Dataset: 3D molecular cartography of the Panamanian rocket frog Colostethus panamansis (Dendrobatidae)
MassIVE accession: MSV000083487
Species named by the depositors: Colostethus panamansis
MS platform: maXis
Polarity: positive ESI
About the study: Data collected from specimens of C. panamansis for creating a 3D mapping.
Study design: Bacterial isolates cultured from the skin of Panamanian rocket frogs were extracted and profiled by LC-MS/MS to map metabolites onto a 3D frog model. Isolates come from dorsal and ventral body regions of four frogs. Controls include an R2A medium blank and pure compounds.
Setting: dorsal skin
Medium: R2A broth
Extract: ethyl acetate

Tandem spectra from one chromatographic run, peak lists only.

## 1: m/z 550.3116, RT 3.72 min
{179.146|36 182.173|15 207.151|32 209.163|83 210.170|18 238.194|14 268.212|13 292.213|15 304.218|72 316.213|13 334.235|15 372.248|19 400.275|14 401.253|17 412.274|16 436.274|31 478.301|31 496.319|53 497.319|22 514.331|100 515.329|35 532.341|36}

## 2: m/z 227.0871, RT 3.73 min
{110.091|8 120.096|5 125.092|24 126.097|7 128.092|6 132.967|5 137.092|6 139.079|7 141.092|45 151.067|6 153.088|9 154.098|16 164.139|8 165.161|6 181.126|12 182.100|5 182.125|7 194.971|7 203.001|12 209.162|100 210.165|22 212.986|20}

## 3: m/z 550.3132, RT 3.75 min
{179.146|30 181.168|15 202.116|15 207.141|12 209.162|71 238.197|15 304.219|59 305.226|11 316.218|14 320.216|14 352.244|14 353.244|12 412.291|19 436.280|49 449.304|12 452.229|12 478.303|15 496.311|63 497.319|14 514.327|100 515.325|34 532.349|26}

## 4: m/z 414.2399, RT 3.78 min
{127.111|13 131.111|8 143.071|7 147.097|7 155.105|11 165.128|8 171.108|13 187.140|10 189.117|100 193.130|8 195.189|8 225.163|8 226.188|13 245.172|11 286.190|43 287.192|7 291.200|10 293.298|7 308.236|8 332.223|8 367.276|7 372.278|9}

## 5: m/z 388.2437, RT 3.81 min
{125.090|14 147.103|5 153.092|3 179.148|100 180.147|11 181.164|4 207.148|52 208.149|6 209.164|44 210.164|5 226.195|10 238.193|8 304.218|73 305.220|15 316.220|11 334.233|16 352.245|9 370.258|6}

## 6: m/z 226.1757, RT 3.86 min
{98.075|5 112.044|5 112.095|4 125.090|68 126.098|12 128.088|4 130.109|4 136.135|6 145.104|5 153.087|7 153.164|6 154.098|47 166.974|7 181.165|27 182.028|3 182.163|8 184.995|3 186.972|3 194.965|4 209.163|100 210.166|21 212.986|3}

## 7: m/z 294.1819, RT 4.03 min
{95.075|13 109.095|15 110.079|13 115.059|8 119.079|7 136.104|15 138.080|23 139.078|8 143.081|14 144.092|9 144.129|16 147.081|16 153.130|9 161.097|8 164.135|12 167.117|9 212.162|42 213.172|7 230.178|100 258.177|20 259.178|11 276.185|24}

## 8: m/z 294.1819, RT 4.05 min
{98.115|8 116.124|14 121.100|9 128.129|13 136.109|19 138.077|22 144.084|15 144.123|20 145.126|9 147.079|17 161.095|18 165.089|8 175.148|8 194.149|10 212.165|47 213.165|14 230.175|100 231.183|31 248.183|10 258.177|52 276.191|34 277.192|9}

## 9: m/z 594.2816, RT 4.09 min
{148.085|10 174.108|15 179.118|13 180.092|19 180.113|14 189.118|100 225.171|13 237.122|16 251.110|17 255.139|16 271.135|15 278.164|21 281.124|24 299.142|24 322.163|20 352.164|18 370.185|9 466.296|10 470.773|9 510.275|21 522.267|10 540.289|9}

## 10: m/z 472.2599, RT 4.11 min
{95.069|23 152.104|24 170.076|31 187.105|47 187.137|39 205.114|94 208.144|22 209.128|100 223.155|21 240.184|50 251.162|33 268.189|25 290.173|21 294.204|33 300.177|30 302.193|28 308.185|43 326.212|38 343.235|65 363.881|23 389.260|21 454.280|23}

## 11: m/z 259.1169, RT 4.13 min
{102.073|6 107.081|5 109.049|6 110.076|5 121.098|24 128.026|5 129.088|8 130.116|5 146.104|7 149.097|59 152.094|6 158.119|6 167.110|50 167.944|5 168.116|5 181.093|9 195.110|100 196.112|16 205.099|5 213.123|37 225.166|6 241.121|10}

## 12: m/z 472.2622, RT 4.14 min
{115.102|27 129.090|14 130.079|17 130.109|17 141.082|26 170.073|23 181.124|40 187.104|44 205.119|47 209.123|69 226.160|28 233.147|16 238.165|15 240.183|44 241.158|13 244.133|18 251.155|44 268.184|67 280.188|15 291.205|14 343.231|100 344.219|25}

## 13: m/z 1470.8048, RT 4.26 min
{99.004|4 196.993|87 245.120|6 294.990|63 343.113|4 344.116|3 392.981|100 394.977|6 441.109|4 490.973|80 492.978|7 588.966|59 590.973|8 637.083|4 686.955|33 784.961|26 882.946|14 931.068|3 980.940|10 982.954|4 1078.929|5 1176.928|7}

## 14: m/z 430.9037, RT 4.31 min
{114.074|6 127.107|10 136.965|8 148.087|17 155.107|16 156.110|7 159.142|25 190.998|19 226.168|6 234.943|10 252.963|47 256.963|9 268.211|6 270.976|100 288.910|6 288.993|14 295.236|6 334.224|10 350.959|8 351.219|6 368.966|9 427.296|6}

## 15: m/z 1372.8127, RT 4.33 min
{98.999|12 196.994|80 294.987|91 296.989|4 392.980|100 394.991|7 446.796|3 490.976|98 492.972|4 588.967|53 589.982|4 640.306|3 686.959|33 688.969|5 784.965|15 882.955|4 1078.920|3}

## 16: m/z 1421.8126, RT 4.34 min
{99.001|8 196.995|83 245.113|5 294.987|100 296.987|6 343.109|9 344.113|4 392.981|70 394.996|5 441.107|19 490.972|56 539.102|9 588.962|53 606.017|4 637.082|7 638.089|4 676.707|4 686.958|18 784.954|19 882.959|20 980.946|5 1078.918|6}

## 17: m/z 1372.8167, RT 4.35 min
{99.000|7 196.994|76 294.987|100 392.979|93 393.974|4 490.975|69 492.982|3 588.965|45 590.961|3 686.959|25 687.981|4 784.953|12 882.957|6}

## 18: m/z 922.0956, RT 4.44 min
{136.964|14 238.948|8 332.939|33 350.954|59 352.974|12 385.250|11 428.805|10 430.934|100 432.937|12 433.704|15 437.261|16 448.934|15 483.808|11 521.846|16 528.945|13 531.309|9 567.831|9 624.879|11 632.354|8 679.101|10 789.466|9 821.874|13}

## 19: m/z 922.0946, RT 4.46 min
{196.996|11 234.957|19 283.196|14 288.983|9 332.948|35 333.233|17 336.935|12 350.956|100 368.958|8 378.745|13 385.254|10 416.931|21 417.262|8 430.938|90 431.254|8 434.933|11 435.080|9 448.944|17 528.151|10 528.936|22 574.841|9 698.082|9}

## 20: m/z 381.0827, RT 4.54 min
{139.110|9 157.123|4 167.108|11 185.123|100 186.128|12}

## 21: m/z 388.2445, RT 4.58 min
{112.072|8 121.122|8 125.090|35 175.148|11 179.148|100 180.149|27 181.175|22 199.133|8 204.892|8 207.146|87 209.165|99 222.157|13 226.194|15 238.206|13 275.188|23 304.218|86 305.222|23 316.219|12 334.228|10 345.707|8 352.243|20 370.257|10}

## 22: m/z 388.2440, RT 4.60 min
{110.086|7 112.099|9 156.089|7 177.133|8 179.115|10 179.148|100 180.148|17 190.131|7 207.148|72 208.146|16 209.163|64 210.165|16 226.190|19 238.197|14 287.232|7 292.220|10 304.219|95 305.218|20 316.211|12 334.228|26 352.243|11 370.255|19}

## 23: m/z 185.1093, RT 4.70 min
{95.084|17 98.083|35 99.000|22 111.112|39 114.074|100 123.119|22 129.125|43 130.090|27 139.112|35 140.094|52 155.108|15 157.123|36 168.097|19 170.097|40 183.125|22}

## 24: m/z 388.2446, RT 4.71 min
{95.065|4 125.090|7 144.100|3 179.148|100 180.150|10 181.163|7 207.148|44 208.149|5 209.162|79 210.170|6 221.163|4 226.197|13 238.196|42 288.180|4 304.216|57 305.225|7 306.216|4 316.224|6 334.233|8 335.239|10 352.243|13 370.249|11}

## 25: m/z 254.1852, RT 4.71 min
{98.076|13 122.115|3 125.091|14 166.162|5 167.146|54 194.159|32 195.145|100 196.148|13 220.143|7 237.180|4}

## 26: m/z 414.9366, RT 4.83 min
{112.094|3 120.987|100 127.073|3 149.086|11 155.109|3 158.116|3 169.124|8 185.117|4 189.120|4 209.134|4 218.980|16 221.146|3 226.165|4 245.176|5 254.990|7 256.990|3 286.193|5 301.199|7 302.182|4 318.944|6 336.965|12 339.225|6}

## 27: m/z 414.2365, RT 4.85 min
{120.986|100 133.085|7 143.107|20 147.104|9 149.087|15 155.107|24 169.125|36 171.107|38 185.120|9 189.114|16 218.978|20 226.155|14 227.128|8 244.168|46 245.149|11 255.003|10 268.177|15 273.187|7 301.197|21 318.944|8 321.716|8 336.960|10}

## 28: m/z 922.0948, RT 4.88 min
{185.126|28 218.975|37 283.127|18 314.168|20 350.961|28 361.237|19 370.273|19 382.182|20 425.728|22 430.936|93 434.247|20 435.266|17 441.285|19 443.912|33 445.897|100 528.921|27 529.178|18 582.347|21 627.240|18 740.939|25 790.100|25 905.541|20}

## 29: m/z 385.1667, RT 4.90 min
{110.089|7 122.128|7 125.088|13 134.050|21 136.085|41 154.101|7 155.109|8 179.147|88 180.119|5 187.170|5 189.119|5 205.127|10 207.148|66 209.164|92 238.194|26 250.116|5 302.200|6 304.215|100 316.225|8 334.240|24 352.243|17 370.260|23}

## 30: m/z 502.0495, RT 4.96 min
{112.070|100 128.053|8 170.128|8 185.082|8 196.093|9 199.145|8 208.102|8 210.074|8 240.042|9 253.177|9 276.137|9 302.188|8 306.099|9 308.736|8 322.235|7 335.187|9 347.239|11 359.241|8 381.759|9 421.898|13 449.933|8 457.331|8}

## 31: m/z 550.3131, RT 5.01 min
{125.092|9 158.084|7 179.147|13 207.152|13 209.164|33 304.218|21 334.234|9 336.955|6 352.236|8 354.252|7 372.943|8 382.254|10 412.281|11 442.828|7 455.299|7 478.290|13 496.310|9 497.326|11 514.329|100 515.334|18 516.335|8 532.330|17}

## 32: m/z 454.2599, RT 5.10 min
{136.095|19 146.086|24 163.109|10 189.118|34 195.106|11 243.158|10 245.169|84 246.178|19 247.181|10 273.170|36 274.174|11 275.191|33 334.233|10 354.240|10 370.237|100 371.241|17 372.253|12 382.233|18 400.260|31 418.266|15 436.286|19 437.288|11}

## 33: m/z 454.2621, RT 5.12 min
{136.099|12 143.102|10 191.117|7 245.170|100 246.172|17 247.177|7 273.169|38 274.180|7 275.183|47 286.184|12 305.227|6 317.170|7 334.230|6 355.260|7 364.245|7 370.237|64 371.246|19 382.245|21 400.255|13 401.255|8 418.270|10 436.282|18}

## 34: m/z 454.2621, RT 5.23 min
{136.099|8 174.120|7 183.141|4 197.125|5 245.171|70 246.171|16 247.185|5 273.168|40 274.179|10 275.184|40 276.184|5 281.159|4 292.211|8 304.214|7 370.238|100 371.241|18 372.245|5 382.244|9 400.258|28 401.264|8 418.271|12 436.280|12}

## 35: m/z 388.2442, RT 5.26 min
{110.079|6 125.091|14 153.090|4 177.135|6 179.147|100 180.148|6 181.162|10 207.147|57 208.146|13 209.092|5 209.164|67 210.171|5 226.190|6 238.198|10 243.145|4 304.218|83 305.220|22 316.219|7 334.233|23 335.242|4 352.247|16 370.261|11}

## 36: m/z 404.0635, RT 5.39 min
{96.114|8 97.046|11 112.070|100 140.095|7 141.121|8 150.113|10 153.092|9 154.099|7 158.107|8 159.103|10 162.100|14 194.108|7 197.805|8 209.136|7 216.143|8 223.149|8 224.105|7 244.173|8 298.196|7 301.204|11 362.269|8 388.101|7}

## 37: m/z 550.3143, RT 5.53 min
{170.109|11 179.151|25 199.107|10 207.150|29 209.161|36 210.177|10 228.211|12 304.225|20 306.231|15 334.228|11 356.257|12 370.248|13 413.283|13 436.283|12 437.299|10 496.309|13 497.313|21 498.317|18 514.327|100 515.333|26 516.342|43 532.336|29}

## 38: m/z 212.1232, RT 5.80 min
{98.079|4 98.999|4 125.091|100 125.142|4 126.095|15 127.109|3 137.088|4 138.123|4 138.150|3 140.941|5 141.127|4 153.088|11 166.979|4 168.085|6 169.084|3 176.971|3 194.116|3 195.110|41 196.110|4}

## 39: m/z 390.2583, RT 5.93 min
{96.060|8 126.097|6 162.119|7 179.144|26 180.153|9 181.164|51 183.185|6 199.149|6 207.145|25 209.164|100 210.172|14 211.183|27 217.121|8 238.191|26 304.216|46 305.213|6 306.235|52 307.234|8 334.240|9 336.244|9 354.267|10 370.264|7}

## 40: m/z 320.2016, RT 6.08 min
{100.097|5 107.071|7 112.100|4 124.060|4 127.065|5 127.109|6 134.084|5 146.086|7 147.103|4 154.105|5 155.106|11 187.140|6 189.119|5 194.085|4 216.138|18 225.155|4 233.169|47 234.170|15 260.182|4 261.168|100 262.171|24 303.193|15}

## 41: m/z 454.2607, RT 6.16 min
{136.084|100 136.110|3 189.116|5 229.171|7 230.174|3 245.170|19 268.148|35 269.144|4 275.187|15 276.190|3 292.214|3 304.219|16 370.243|15 382.241|4 400.252|7}

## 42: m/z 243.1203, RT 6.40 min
{110.091|5 112.107|9 115.108|5 116.089|5 126.133|5 132.087|4 135.080|4 136.063|4 138.083|4 141.089|39 153.092|6 169.128|9 170.130|4 179.115|4 195.108|6 196.870|3 197.124|100 198.128|6 220.142|4 223.091|4 225.123|28 226.120|12}

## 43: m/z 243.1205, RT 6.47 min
{132.085|5 141.089|23 169.123|3 175.144|5 179.118|3 197.125|100 198.131|13 225.126|20}

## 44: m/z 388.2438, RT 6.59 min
{125.091|7 127.108|13 147.103|7 153.161|7 179.148|100 181.167|27 183.181|8 207.147|47 209.163|93 211.183|33 238.194|32 240.206|8 288.086|12 304.218|52 305.211|9 306.232|51 307.233|7 316.215|7 334.233|15 336.249|10 352.241|21 354.259|7}

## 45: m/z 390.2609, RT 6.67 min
{149.047|9 153.093|9 156.118|11 179.148|81 181.164|100 182.172|17 183.174|10 207.155|13 209.162|76 211.180|72 212.180|15 238.198|33 240.203|13 304.218|68 305.230|12 306.233|53 307.248|12 334.242|10 335.236|12 336.248|19 352.251|13 372.278|14}

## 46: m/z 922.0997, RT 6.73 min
{136.078|30 155.106|100 262.930|55 276.120|26 278.112|30 331.191|28 388.282|26 403.015|37 403.246|27 431.172|35 459.672|29 462.759|29 504.311|40 573.248|37 611.409|27 691.291|24 719.987|27 790.146|32 865.425|24}

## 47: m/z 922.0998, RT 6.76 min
{132.127|28 155.111|100 196.111|26 201.063|33 211.181|26 225.122|28 348.241|28 421.977|26 476.178|34 504.302|31 533.937|32 540.985|28 587.096|27 591.074|28 678.103|24 737.920|30}

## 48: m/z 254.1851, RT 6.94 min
{125.092|8 167.145|23 194.159|5 195.146|100 196.147|14}

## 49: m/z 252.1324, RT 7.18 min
{98.077|4 125.092|13 136.085|100 137.088|11 167.145|31 194.159|5 195.146|92 196.148|4}

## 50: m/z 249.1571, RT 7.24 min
{108.093|4 110.092|6 119.054|5 135.064|6 136.084|100 148.109|4 160.114|4 160.129|6 172.116|5 173.128|7 174.132|12 176.120|8 177.114|4 179.148|6 186.128|5 189.145|7 190.154|4 191.168|5 195.152|6 219.163|36 220.159|8 231.165|6}

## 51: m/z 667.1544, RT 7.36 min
{136.086|6 278.143|6 284.145|5 284.910|5 317.720|5 349.741|8 354.259|5 361.187|8 416.885|5 467.828|5 490.491|11 504.704|6 519.424|6 525.333|6 540.088|9 541.088|6 553.301|6 566.321|5 606.919|6 622.134|100 623.149|26 623.208|5}

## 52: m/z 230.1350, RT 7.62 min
{94.958|14 96.093|12 97.092|25 99.036|13 110.090|15 114.066|11 126.077|17 137.130|24 138.124|15 139.109|31 141.088|23 158.117|10 159.100|17 167.946|12 183.121|10 184.073|10 184.139|100 185.135|16 193.061|11 194.106|12 202.996|12 212.149|30}

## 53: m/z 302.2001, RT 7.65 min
{104.071|10 110.076|6 110.088|6 121.061|6 143.146|9 144.085|6 146.084|7 167.174|5 179.158|9 189.120|100 190.118|11 192.078|5 199.177|5 211.849|8 213.152|5 217.174|6 234.163|7 244.142|5}

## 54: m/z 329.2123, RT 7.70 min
{97.054|7 105.054|7 108.081|8 111.064|7 127.107|100 130.108|6 149.084|9 153.087|8 155.107|54 156.116|7 169.161|29 171.137|8 175.135|9 177.110|7 197.160|11 208.142|7 213.996|6 239.180|7 254.195|13 255.217|9 272.205|15 292.295|8}

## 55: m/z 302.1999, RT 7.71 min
{95.065|5 120.081|8 125.093|5 128.110|5 143.145|6 173.153|5 176.118|8 181.136|5 185.125|6 189.119|100 189.159|6 190.121|13 191.112|10 195.038|5 195.142|5 203.971|7 205.114|7 208.998|7 212.160|5 228.180|6 229.145|5 256.160|5}

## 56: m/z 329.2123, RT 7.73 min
{110.090|11 113.022|8 127.107|100 128.110|14 155.106|74 156.112|12 169.166|15 170.171|11 176.140|9 178.116|7 179.867|7 185.092|7 191.151|7 196.138|7 197.161|14 209.169|13 249.197|9 254.157|8 270.176|7 277.191|8 283.239|7 325.876|8}

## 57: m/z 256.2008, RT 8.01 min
{98.076|20 99.079|9 124.133|13 127.106|14 134.117|6 147.120|7 152.104|8 152.131|21 155.140|6 167.148|7 169.162|59 170.168|33 173.017|8 175.146|6 185.143|6 195.144|6 196.139|6 196.189|8 197.160|100 198.169|35 239.189|15 240.170|7}

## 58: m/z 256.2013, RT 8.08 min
{98.077|12 99.077|4 124.131|10 127.109|6 152.133|9 169.162|59 170.166|6 195.146|4 197.161|100 198.163|12 211.192|5 239.188|6}

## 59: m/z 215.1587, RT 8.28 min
{115.075|9 120.075|7 123.076|8 125.092|100 126.096|32 129.123|15 130.085|14 133.057|8 139.142|12 149.129|9 151.150|11 153.092|19 154.094|7 158.104|8 159.118|10 166.139|12 168.151|10 170.084|7 173.139|24 187.154|13 195.108|10 210.138|11}

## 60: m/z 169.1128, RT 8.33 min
{96.098|89 97.056|41 98.076|100 99.078|28 112.081|15 124.094|34 125.097|52 131.068|10 135.028|10 141.125|60 151.050|31 151.112|9 152.093|32 153.088|13 154.102|29 167.107|21}

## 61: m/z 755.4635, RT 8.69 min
{155.106|7 183.180|7 184.139|6 195.109|6 197.161|6 212.139|50 213.136|8 229.193|100 230.194|11 309.203|7 316.206|8 326.233|5 343.257|12 413.275|6 427.327|10 440.326|57 441.330|13 527.331|11 752.491|6 753.464|6 753.493|6 753.531|7}

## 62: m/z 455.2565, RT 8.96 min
{128.129|5 136.083|9 148.100|5 165.133|6 167.107|15 169.126|7 181.123|8 181.161|8 183.178|20 195.113|12 197.124|7 203.159|5 211.146|19 211.181|8 215.145|6 215.176|100 227.183|10 238.160|6 245.153|6 292.182|8 293.212|13 294.198|6}

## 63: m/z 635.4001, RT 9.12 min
{183.180|3 195.147|4 211.179|5 217.154|37 218.160|5 229.194|3 268.211|3 294.229|3 296.209|4 314.225|100 315.227|12 348.129|5 391.299|4 419.302|5 427.329|5 617.440|4}
